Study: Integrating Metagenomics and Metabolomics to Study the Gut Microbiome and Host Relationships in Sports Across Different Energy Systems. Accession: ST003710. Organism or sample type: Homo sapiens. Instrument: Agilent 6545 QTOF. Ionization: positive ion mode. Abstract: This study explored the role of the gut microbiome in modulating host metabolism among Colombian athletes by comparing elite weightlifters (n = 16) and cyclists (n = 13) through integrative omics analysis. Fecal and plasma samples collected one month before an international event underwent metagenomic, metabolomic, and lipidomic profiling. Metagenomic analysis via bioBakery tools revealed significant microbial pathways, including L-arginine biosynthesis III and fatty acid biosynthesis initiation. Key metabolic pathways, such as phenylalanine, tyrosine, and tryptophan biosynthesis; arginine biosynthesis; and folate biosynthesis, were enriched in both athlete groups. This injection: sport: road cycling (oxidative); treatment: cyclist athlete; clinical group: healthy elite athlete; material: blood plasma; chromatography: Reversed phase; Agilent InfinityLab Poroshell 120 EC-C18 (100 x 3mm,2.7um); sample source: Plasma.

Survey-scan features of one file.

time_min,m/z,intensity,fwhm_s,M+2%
4.11,75.973,1.5e3,6,-
4.13,476.307,5.8e3,4,-
4.14,459.280,1.8e3,7,-
4.14,120.080,1.5e3,4,-
4.16,315.080,1.6e3,19,-
4.19,350.207,1.8e3,5,-
4.21,699.407,5.7e3,7,-
4.22,453.344,6.8e3,5,-
4.22,72.946,2.5e3,199,-
4.22,202.108,1.7e3,5,-
4.27,143.073,1.8e3,3,-
4.32,520.333,7.3e3,4,-
4.32,503.306,1.3e3,6,-
4.34,118.098,1.3e3,59,-
4.39,71.940,2.6e3,37,-
4.41,70.942,2.7e3,8,-
4.46,260.186,3.5e3,3,-
4.47,120.081,2.4e3,5,-
4.50,564.359,8.8e3,4,-
4.50,547.334,1.3e3,3,-
4.52,109.101,6.9e3,5,-
4.55,102.946,1.3e3,5,-
4.57,460.277,1.8e3,4,-
4.62,160.076,2.4e3,4,-
4.62,188.071,2.2e3,4,-
4.62,118.065,2.0e3,6,-
4.62,132.080,1.4e3,5,-
4.64,146.060,1.5e3,6,-
4.67,608.385,5.8e3,4,-
4.69,566.428,6.7e3,4,-
4.69,120.081,1.5e3,5,-
4.72,239.092,8.9e3,3,-
4.72,179.070,6.2e3,4,-
4.72,193.086,5.2e3,3,-
4.72,304.212,4.1e3,3,-
4.72,165.055,1.7e3,5,-
4.72,117.935,1.6e3,7,-
4.74,301.119,1.7e3,3,-
4.74,299.139,1.6e3,5,-
4.74,87.924,1.5e3,13,-
4.74,105.070,1.4e3,7,-
4.77,504.302,2.6e3,4,-
4.77,430.244,1.4e3,3,-
4.80,149.045,3.2e3,6,-
4.80,151.024,2.8e3,3,-
4.80,132.081,2.0e3,4,-
4.82,652.412,2.3e3,4,-
4.85,118.064,1.7e3,4,-
4.85,122.054,1.4e3,20,-
4.88,400.218,1.5e3,6,-
4.93,75.974,1.8e3,14,-
4.95,548.328,4.4e3,4,-
4.95,118.942,1.4e3,8,-
4.97,299.139,3.0e3,4,-
5.00,103.054,4.0e3,4,-
5.02,679.512,7.5e3,4,-
5.02,114.091,2.5e3,5,-
5.02,77.039,1.7e3,11,-
5.08,97.008,2.1e3,11,-
5.12,592.355,4.9e3,4,-
5.13,444.245,2.9e3,3,-
5.15,58.998,1.3e3,5,-
5.25,114.092,1.3e3,6,-
5.26,636.381,4.8e3,4,-
5.26,98.995,2.9e3,14,-
5.26,396.802,2.3e3,4,-
5.26,792.596,1.4e3,4,-
5.28,103.054,6.2e3,4,-
5.28,176.070,2.4e3,4,-
5.28,117.057,2.2e3,4,-
5.28,77.039,2.0e3,7,-
5.28,112.100,1.9e3,5,-
5.28,99.012,1.4e3,13,-
5.35,488.271,2.8e3,4,-
5.40,680.406,3.2e3,4,-
5.40,326.233,2.8e3,4,-
5.40,308.222,1.5e3,3,-
5.45,453.343,1.9e3,4,-
5.45,101.940,1.3e3,10,-
5.53,584.263,7.7e3,4,-
5.53,583.255,7.2e3,3,-
5.53,286.131,7.2e3,4,-
5.53,227.118,6.2e3,4,-
5.53,301.152,5.9e3,3,-
5.53,279.142,4.7e3,3,-
5.53,287.138,4.5e3,4,-
5.53,293.139,4.4e3,4,-
5.53,532.296,4.1e3,4,-
5.53,638.183,3.0e3,4,-
5.53,271.108,2.1e3,4,-
5.53,930.276,2.0e3,4,-
5.53,607.252,1.8e3,5,-
5.53,333.144,1.7e3,4,-
5.56,100.956,1.7e3,14,-
5.61,117.935,1.4e3,16,-
5.69,576.322,5.6e3,5,-
5.74,363.217,1.3e3,4,-
5.74,73.938,1.3e3,12,-
5.81,102.013,1.4e3,9,-
5.82,620.349,6.4e3,4,-
5.84,135.044,4.8e3,141,-
5.86,301.118,1.5e3,4,-
5.91,106.942,2.3e3,9,-
5.96,664.375,4.2e3,4,-
5.96,331.205,1.8e3,5,-
5.96,77.039,1.7e3,9,-
5.96,67.998,1.4e3,16,-
5.97,310.202,6.3e3,5,-
5.97,347.222,1.6e3,6,-
6.01,416.353,4.8e3,3,-
6.01,133.065,1.8e3,6,-
6.04,299.139,2.4e3,5,-
6.07,708.402,3.0e3,3,-
6.07,122.054,1.4e3,24,-
6.22,615.245,4.9e3,3,-
6.22,299.139,3.0e3,4,-
6.22,273.221,2.4e3,3,-
6.22,255.211,1.6e3,5,-
6.29,96.937,1.4e3,5,-
6.30,121.065,3.5e3,12,-
6.32,327.195,2.8e3,3,-
6.32,312.217,1.6e3,5,-
6.32,269.190,1.5e3,4,-
6.32,118.943,1.3e3,35,-
6.34,255.212,3.4e3,5,-
6.34,615.245,3.0e3,4,-
6.35,332.244,8.9e3,4,-
6.37,361.201,7.2e3,4,-
6.37,165.054,1.4e3,20,-
6.37,77.941,1.3e3,8,-
6.39,300.217,1.8e3,6,-
6.40,310.202,3.7e3,4,-
6.40,114.128,3.1e3,3,-
6.44,332.243,4.8e3,5,-
6.60,647.269,1.7e3,5,-
6.67,302.233,5.6e3,5,-
6.68,221.190,3.7e3,6,-
6.68,97.008,1.6e3,15,-
6.68,112.100,1.5e3,24,-
6.70,299.139,2.0e3,5,-
6.72,312.217,4.2e3,5,-
6.78,195.102,2.1e3,4,-
6.82,414.338,1.5e3,5,-
6.83,299.111,2.7e3,4,-
6.83,157.050,2.5e3,5,-
6.83,93.984,1.6e3,33,-
6.85,117.935,1.5e3,4,-
6.90,77.941,1.4e3,41,-
6.91,102.091,1.7e3,8,-
6.91,270.279,1.6e3,6,-
6.91,105.070,1.6e3,6,-
6.93,106.992,2.6e3,27,-
6.95,299.139,2.1e3,5,-
6.95,99.958,1.6e3,131,-
7.00,253.195,4.7e3,6,-
7.00,505.145,2.4e3,3,-
7.00,270.198,1.6e3,4,-
7.00,213.164,1.3e3,4,-
7.01,464.120,2.2e3,4,-
7.01,615.244,1.4e3,3,-
7.03,113.964,2.3e3,20,-
7.08,315.237,2.8e3,6,-
7.10,109.101,1.7e3,5,-
7.10,500.249,1.4e3,4,-
7.18,198.186,4.0e3,4,-
7.18,226.181,2.7e3,4,-
7.18,601.265,2.0e3,5,-
7.18,181.160,1.6e3,3,-
7.18,163.148,1.5e3,9,-
7.18,266.173,1.4e3,7,-
7.18,299.140,1.4e3,3,-
7.18,114.091,1.3e3,5,-
7.19,151.075,8.1e3,4,-
7.19,585.271,2.5e3,4,-
7.19,123.080,1.8e3,4,-
7.19,95.086,1.7e3,6,-
7.23,358.260,2.7e3,5,-
7.24,206.917,1.6e3,6,-
7.24,255.159,1.6e3,7,-
7.26,130.065,2.7e3,4,-
7.26,294.168,2.3e3,4,-
7.29,283.242,4.8e3,4,-
7.29,72.946,2.0e3,89,-
7.36,358.259,8.6e3,5,11
7.39,414.301,4.0e3,5,-
7.41,777.692,3.1e3,3,-
7.46,601.266,2.0e3,5,-
7.46,128.951,1.7e3,5,-
7.49,246.153,6.1e3,4,-
7.51,715.834,2.2e3,6,-
7.52,414.301,3.6e3,5,-
7.52,715.723,2.2e3,12,-
7.52,195.102,2.1e3,4,-
7.52,920.211,2.1e3,10,-
7.52,153.054,1.8e3,4,-
7.52,346.009,1.8e3,6,-
7.52,920.349,1.8e3,6,-
7.52,263.088,1.5e3,4,-
7.54,829.950,9.3e3,11,-
7.54,947.939,6.8e3,11,-
